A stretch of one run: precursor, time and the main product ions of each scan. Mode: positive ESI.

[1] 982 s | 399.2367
-----
121.083:24.2,
123.084:19.3,
203.052:69.7,
212.145:65.3,
213.087:24.5,
215.062:18.4,
217.069:100.0,
229.118:20.0,
239.988:30.5,
240.197:23.8,
248.929:26.9,
256.208:25.9,
269.109:21.0,
286.305:19.8,
297.357:40.1,
299.129:27.4,
308.334:19.2,
310.365:31.4,
311.159:20.2,
313.248:49.6,
323.205:29.6,
327.299:92.7,
329.045:21.6,
338.022:26.8,
339.242:36.0,
341.225:27.5,
351.122:19.1,
351.795:23.6,
354.234:32.5,
355.332:36.5,
372.142:20.5,
379.187:31.4,
380.312:58.1,
388.116:26.2,
388.867:32.2,
397.283:28.4
-----

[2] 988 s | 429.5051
-----
133.022:7.0,
157.178:8.0,
163.061:13.1,
165.060:41.0,
205.100:19.2,
215.804:8.2,
216.194:11.8,
226.854:13.6,
241.209:13.6,
243.039:11.3,
255.139:10.2,
260.285:7.6,
261.070:100.0,
271.126:7.6,
289.991:11.6,
295.019:11.3,
301.190:8.3,
309.182:15.4,
311.265:49.7,
312.241:9.1,
315.996:8.7,
320.086:10.8,
326.255:7.8,
331.270:12.4,
342.930:9.1,
362.871:20.3,
386.360:8.1,
388.369:7.7,
400.411:16.4,
401.196:8.7,
402.217:8.4,
411.243:42.7,
412.215:21.2,
415.241:8.8,
420.210:11.2,
427.363:7.5
-----

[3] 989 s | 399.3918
-----
133.168:13.9,
144.142:12.4,
147.109:15.5,
157.069:24.3,
158.953:18.2,
169.049:15.4,
171.076:11.8,
184.178:16.8,
200.191:11.4,
213.233:11.7,
217.050:40.6,
247.182:15.2,
282.116:15.3,
296.247:100.0,
299.141:16.7,
305.272:11.8,
306.107:13.6,
311.301:22.6,
315.143:17.4,
326.068:15.5,
327.184:23.0,
328.178:15.1,
328.398:12.9,
329.245:24.7,
339.139:12.5,
352.276:11.1,
353.243:16.9,
355.332:24.0,
364.322:14.3,
369.104:14.8,
379.364:20.8,
380.289:73.4,
381.312:52.7,
382.265:15.0,
383.329:11.4,
384.260:13.8
-----

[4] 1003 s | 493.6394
-----
187.038:4.2,
243.185:17.8,
261.194:23.7,
269.087:14.0,
279.176:21.0,
381.271:100.0,
382.258:23.4,
474.440:9.9,
475.397:73.9,
476.390:26.2
-----

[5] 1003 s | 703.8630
-----
263.106:24.8,
285.023:7.5,
320.741:5.0,
349.241:5.0,
350.164:9.6,
351.143:7.9,
370.898:4.1,
391.210:4.2,
419.150:83.5,
420.259:15.5,
430.678:5.4,
532.318:6.0,
566.574:8.3,
569.297:100.0,
570.346:18.4,
571.330:5.2,
577.324:6.5,
632.482:5.2,
635.492:8.7,
685.424:4.6,
686.210:6.5
-----

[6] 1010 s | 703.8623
-----
232.181:12.7,
261.022:11.8,
263.069:27.7,
350.153:100.0,
419.164:54.0,
420.150:14.1,
430.766:26.3,
435.303:15.6,
448.335:14.3,
527.209:14.3,
530.204:12.8,
531.331:34.5,
545.397:10.7,
547.241:11.6,
561.429:13.0,
566.272:18.3,
566.667:26.8,
569.319:82.0,
570.234:30.6,
571.416:23.7,
574.405:12.1,
577.268:54.9,
578.053:13.8,
579.429:11.4,
617.182:12.8,
649.147:10.7,
656.361:10.9,
657.202:23.8,
666.457:23.1,
668.391:14.6,
673.247:16.7,
679.460:11.5,
685.433:18.1,
687.309:14.9,
694.863:15.9,
701.806:17.6
-----

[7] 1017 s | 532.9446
-----
149.053:4.6,
195.062:100.0,
196.042:7.5,
234.169:8.3,
251.061:58.3,
252.097:5.1,
305.178:4.4,
327.272:5.3,
339.285:27.7,
341.256:6.7,
349.152:18.3,
350.121:5.6,
361.231:14.8,
362.232:4.1,
368.303:4.1,
403.060:5.8,
445.303:9.4,
474.303:4.9,
487.398:9.7,
500.450:4.7,
513.147:4.5,
513.375:4.2,
514.930:5.3,
515.420:14.3,
524.522:6.9,
531.340:83.5
-----

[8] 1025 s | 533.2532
-----
195.062:100.0,
196.022:9.6,
251.065:39.1,
252.029:7.8,
280.184:6.4,
296.197:5.1,
339.245:40.1,
340.287:5.4,
343.252:4.2,
349.149:25.3,
361.241:12.2,
531.385:65.7
-----

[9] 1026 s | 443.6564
-----
172.858:4.6,
217.027:5.3,
261.080:100.0,
262.069:15.6,
274.250:4.4,
275.265:6.8,
303.120:5.2,
308.811:4.4,
317.161:7.4,
331.111:4.3,
399.319:8.0,
416.241:5.7,
423.710:5.5,
424.376:12.0,
425.327:7.8,
426.256:5.4,
427.210:13.5,
434.928:6.5,
441.294:6.2
-----

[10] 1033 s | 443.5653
-----
151.991:4.9,
177.023:5.2,
202.959:5.6,
213.084:5.5,
217.117:5.5,
226.973:6.0,
259.178:4.3,
261.100:100.0,
262.060:8.2,
271.075:11.1,
278.116:7.8,
286.138:4.4,
297.147:6.4,
306.821:11.5,
309.129:5.7,
313.120:5.1,
317.181:4.6,
323.147:6.2,
328.253:5.8,
333.166:4.9,
361.151:4.9,
374.179:5.6,
376.334:5.8,
385.214:10.3,
389.046:6.5,
397.363:9.0,
398.348:6.0,
401.152:4.4,
415.207:5.6,
424.302:9.9,
424.715:4.2,
425.320:6.6,
426.237:10.8,
427.162:9.9,
428.237:4.3,
434.312:7.5
-----

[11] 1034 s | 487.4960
-----
165.031:4.9,
177.038:4.8,
190.913:6.2,
243.139:5.0,
265.171:4.1,
279.966:5.5,
290.014:4.1,
305.102:100.0,
306.056:5.7,
315.109:14.2,
319.203:4.2,
321.175:4.1,
339.153:5.5,
369.163:8.7,
374.209:4.5,
402.224:4.5,
415.173:5.8,
440.374:4.3,
441.317:16.1,
443.210:7.2,
444.161:7.3,
446.301:5.6,
453.256:5.7,
457.492:4.0,
458.470:6.0,
467.360:6.5,
468.273:8.2,
469.315:12.3,
470.326:4.6,
471.318:7.2,
485.370:10.7
-----

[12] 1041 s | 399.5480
-----
127.022:17.9,
159.053:15.0,
162.084:16.2,
164.053:15.8,
185.778:15.8,
204.945:23.5,
212.214:18.4,
217.072:100.0,
227.903:36.8,
230.991:25.7,
234.022:17.9,
240.165:24.8,
245.178:14.7,
256.179:24.1,
257.105:18.8,
271.116:30.1,
299.120:45.6,
306.365:22.1,
311.166:17.0,
314.205:16.9,
327.028:22.3,
327.303:27.1,
329.122:18.2,
331.835:13.5,
341.255:24.2,
343.053:20.5,
354.077:18.5,
362.301:24.6,
371.053:18.5,
371.293:29.8,
380.060:24.9,
381.183:22.1,
382.306:22.3,
383.214:14.8,
385.241:16.1,
397.316:24.2
-----

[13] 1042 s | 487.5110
-----
160.804:4.4,
175.170:4.6,
177.047:4.6,
191.076:5.2,
219.144:4.4,
222.142:4.6,
244.171:4.9,
271.281:4.5,
285.199:9.2,
286.085:4.9,
288.210:4.4,
305.117:100.0,
306.134:5.7,
315.161:11.7,
316.086:5.6,
350.988:7.8,
359.148:7.4,
378.347:6.2,
394.422:6.2,
399.218:4.7,
413.186:7.0,
419.233:4.6,
427.022:5.5,
429.319:6.6,
440.247:4.3,
441.315:16.7,
442.234:5.1,
443.264:5.8,
444.382:8.4,
445.835:5.6,
467.174:5.7,
467.365:5.3,
468.209:10.4,
469.343:12.3,
471.339:17.1,
485.328:16.4
-----

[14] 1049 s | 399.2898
-----
131.148:38.7,
151.055:6.8,
173.096:8.0,
174.959:6.2,
190.149:6.2,
201.242:7.6,
217.090:25.9,
218.041:8.8,
230.184:12.6,
231.991:6.1,
243.085:7.1,
252.997:16.4,
257.167:10.1,
263.992:7.8,
285.090:6.9,
287.083:7.9,
296.311:10.1,
299.071:10.0,
314.215:22.9,
322.134:7.3,
325.358:7.4,
327.229:20.5,
340.316:17.4,
341.363:100.0,
342.397:17.9,
353.201:13.8,
355.274:6.3,
370.264:10.1,
374.772:6.5,
379.137:12.5,
379.679:10.1,
380.284:17.0,
382.307:13.5,
389.116:7.4,
395.997:6.5,
397.323:9.8
-----

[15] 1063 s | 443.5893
-----
158.929:7.0,
226.859:23.8,
244.192:8.9,
257.085:9.7,
261.088:99.7,
262.182:14.0,
262.808:9.6,
271.143:12.2,
283.095:11.0,
306.813:100.0,
308.790:54.5,
315.221:13.9,
318.197:6.4,
328.217:8.1,
353.167:11.5,
354.428:10.7,
356.223:7.5,
358.772:7.3,
373.954:13.5,
374.804:10.2,
376.851:6.6,
385.176:6.8,
388.388:8.5,
397.164:7.0,
398.150:8.7,
403.006:14.3,
407.193:10.9,
409.674:6.7,
419.319:9.8,
423.356:14.7,
424.234:9.3,
425.198:9.8,
426.379:10.2,
427.232:7.3,
433.304:12.8,
433.866:9.8
-----

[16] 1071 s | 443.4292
-----
135.053:10.1,
226.842:43.2,
232.272:8.7,
261.096:64.6,
271.057:9.6,
284.791:8.8,
293.197:8.8,
296.774:12.6,
299.164:8.9,
306.808:100.0,
308.798:30.8,
311.960:10.4,
329.295:8.8,
337.073:9.0,
338.272:12.7,
339.072:10.9,
344.241:10.8,
356.139:16.2,
356.350:10.8,
358.147:8.5,
372.342:9.7,
374.815:31.8,
398.088:8.8,
399.396:8.5,
401.318:9.9,
401.981:8.4,
402.299:11.8,
407.267:20.0,
420.748:8.9,
421.235:12.1,
421.749:10.4,
421.932:14.6,
422.313:8.8,
424.277:15.1,
425.251:19.2,
427.744:10.2
-----

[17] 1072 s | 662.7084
-----
218.078:25.2,
336.149:95.1,
337.127:15.2,
354.190:8.4,
449.248:29.5,
450.172:4.9,
489.359:16.3,
495.205:11.1,
496.315:7.3,
524.670:5.3,
526.693:7.1,
549.270:100.0,
550.259:25.0,
551.283:39.2,
552.200:5.6,
607.326:23.3,
608.445:4.2,
642.915:4.1,
643.436:4.7,
647.338:4.2
-----

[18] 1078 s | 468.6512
-----
283.124:23.9,
299.172:25.7,
299.713:18.0,
301.288:19.7,
326.229:19.9,
327.188:36.0,
328.219:24.1,
328.654:23.3,
335.095:54.8,
337.147:100.0,
338.154:34.2,
339.173:98.6,
340.134:21.0,
341.059:19.8,
362.141:22.2,
384.201:22.9,
384.796:22.3,
391.197:19.8,
398.740:26.6,
399.307:18.0,
412.268:36.8,
418.241:20.0,
419.242:32.2,
419.789:31.5,
420.282:30.9,
420.782:22.7,
425.282:24.0,
425.847:35.9,
426.786:18.6,
427.311:18.9,
432.768:31.8,
433.266:53.0,
440.278:23.8,
440.731:18.1,
441.282:18.1,
447.781:18.2
-----

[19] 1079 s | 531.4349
-----
251.036:36.5,
337.299:57.7,
339.091:51.0,
349.114:100.0,
374.059:46.7,
380.834:33.7,
398.960:31.2,
417.068:49.3,
420.055:33.7,
421.018:33.8,
478.523:33.7,
485.233:46.3,
487.422:45.5,
488.183:34.3,
488.732:42.5,
489.911:34.0,
495.245:32.3,
499.038:62.0,
499.548:50.1,
506.772:32.1,
507.559:33.6,
508.105:48.7,
508.422:59.2,
508.704:38.1,
509.112:73.9,
509.723:67.2,
510.167:58.7,
511.122:43.6,
511.355:74.2,
512.264:78.3,
513.505:62.1,
514.721:41.2,
521.565:63.8,
522.254:39.1,
528.297:47.6,
529.421:34.9
-----

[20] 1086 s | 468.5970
-----
243.145:23.4,
299.191:69.9,
299.676:38.4,
300.159:30.9,
311.159:35.2,
323.157:23.7,
327.183:42.4,
328.150:40.5,
334.191:23.6,
335.084:36.3,
336.127:27.8,
337.117:100.0,
339.178:75.0,
340.178:28.2,
355.045:24.0,
384.719:31.5,
385.237:31.0,
392.195:29.9,
406.273:23.6,
412.216:27.0,
412.762:23.0,
413.232:22.3,
413.743:25.4,
419.306:41.3,
419.712:21.6,
420.223:37.7,
422.097:29.1,
425.852:42.5,
426.829:32.9,
432.717:28.5,
433.292:70.9,
433.725:38.7,
440.287:39.4,
440.876:25.4,
454.253:33.5,
459.262:22.1
-----

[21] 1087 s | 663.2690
-----
218.072:7.8,
236.066:4.6,
336.148:71.6,
337.149:13.8,
354.141:6.5,
405.280:4.2,
449.226:27.3,
450.232:6.6,
495.222:8.6,
496.214:7.3,
549.266:100.0,
550.274:24.4,
551.307:41.6,
552.264:13.3,
590.404:5.2,
607.356:37.4,
608.331:10.0,
643.360:4.3,
644.581:9.1,
645.419:6.1,
646.523:4.1,
661.410:6.1
-----

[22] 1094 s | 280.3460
-----
153.052:11.6,
180.033:100.0,
182.020:13.7,
230.104:5.0,
248.096:7.5,
249.108:11.0
-----

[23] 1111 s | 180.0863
-----
119.115:12.0,
120.054:42.4,
123.052:7.3,
135.115:15.5,
148.834:12.2,
152.948:34.4,
158.938:35.9,
159.924:100.0,
160.122:26.5,
160.928:25.1,
161.851:9.4,
162.846:7.8,
168.928:9.7,
176.841:17.5,
176.991:9.4
-----

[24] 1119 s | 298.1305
-----
180.024:61.0,
181.007:4.1,
181.975:4.8,
273.731:4.8,
279.338:15.7,
280.072:100.0
-----

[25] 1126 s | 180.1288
-----
119.993:13.0,
138.991:10.9,
153.047:7.6,
155.985:11.5,
158.898:10.7,
159.913:100.0,
160.812:17.1,
163.903:8.3,
165.834:10.0
-----

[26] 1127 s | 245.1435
-----
120.050:29.7,
135.019:5.7,
171.049:4.4,
172.069:4.5,
172.962:100.0,
174.002:6.6,
183.906:4.2,
187.055:6.1,
200.968:9.3,
217.063:23.6,
219.022:6.5,
219.987:4.9,
221.921:5.7,
224.991:5.5,
234.863:5.2,
242.944:4.6
-----

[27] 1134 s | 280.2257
-----
123.137:4.7,
147.954:5.9,
153.028:9.2,
154.051:4.1,
164.029:5.1,
168.066:5.1,
180.065:100.0,
181.031:7.5,
181.955:14.2,
248.043:9.5,
249.122:5.3,
261.140:4.7,
262.079:4.0,
264.885:8.5,
275.909:13.2,
276.804:7.1,
277.799:6.4
-----

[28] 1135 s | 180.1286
-----
119.059:10.2,
120.022:6.9,
122.115:4.5,
122.897:4.8,
153.014:9.3,
158.833:25.1,
159.952:100.0,
160.875:16.0,
161.877:10.5,
171.084:4.9
-----

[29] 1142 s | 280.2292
-----
120.137:4.2,
152.993:10.6,
180.028:100.0,
181.009:7.0,
182.056:13.0,
248.157:8.0,
249.015:9.4,
252.134:7.3,
264.971:7.0,
277.000:4.7
-----

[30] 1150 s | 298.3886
-----
180.036:61.7,
181.008:5.9,
280.058:100.0,
281.013:10.2
-----

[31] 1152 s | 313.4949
-----
101.024:20.5,
103.141:37.2,
109.074:100.0,
116.956:19.8,
123.073:79.9,
125.076:19.0,
131.133:23.8,
135.990:30.1,
144.866:32.8,
151.175:28.7,
219.195:37.1,
220.807:30.7,
221.216:22.7,
239.161:28.3,
256.841:24.8,
257.101:39.1,
265.970:23.5,
267.240:19.4,
268.147:54.0,
279.303:33.1,
279.875:24.2,
288.740:22.8,
290.772:32.1,
294.155:16.7,
295.112:56.5,
295.809:18.0,
296.278:97.9,
297.008:27.7,
297.340:18.6,
297.898:28.2
-----

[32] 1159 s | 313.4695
-----
103.111:18.5,
110.041:26.9,
111.147:12.4,
120.998:16.0,
123.104:69.6,
124.897:29.0,
125.112:14.2,
131.021:13.3,
137.101:56.1,
149.086:14.8,
157.053:13.1,
187.089:12.5,
197.990:18.5,
204.116:28.8,
219.053:11.3,
221.929:13.2,
231.115:11.8,
236.772:16.8,
238.949:30.4,
239.218:49.2,
241.084:17.5,
249.272:14.5,
253.241:16.1,
257.252:85.6,
258.087:12.4,
266.284:20.3,
268.086:15.1,
284.085:20.7,
290.334:13.0,
294.004:11.7,
294.236:12.1,
295.155:21.8,
295.318:17.4,
295.928:15.3,
296.305:100.0,
296.783:24.6
-----

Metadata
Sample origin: Fungi
Mass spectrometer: amaZon X
Preparation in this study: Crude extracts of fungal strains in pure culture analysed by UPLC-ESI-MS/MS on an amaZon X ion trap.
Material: crude extract of pure fungal culture
Setting: root endosphere isolate
Method: UPLC-ESI-MS/MS, amaZon X
Title: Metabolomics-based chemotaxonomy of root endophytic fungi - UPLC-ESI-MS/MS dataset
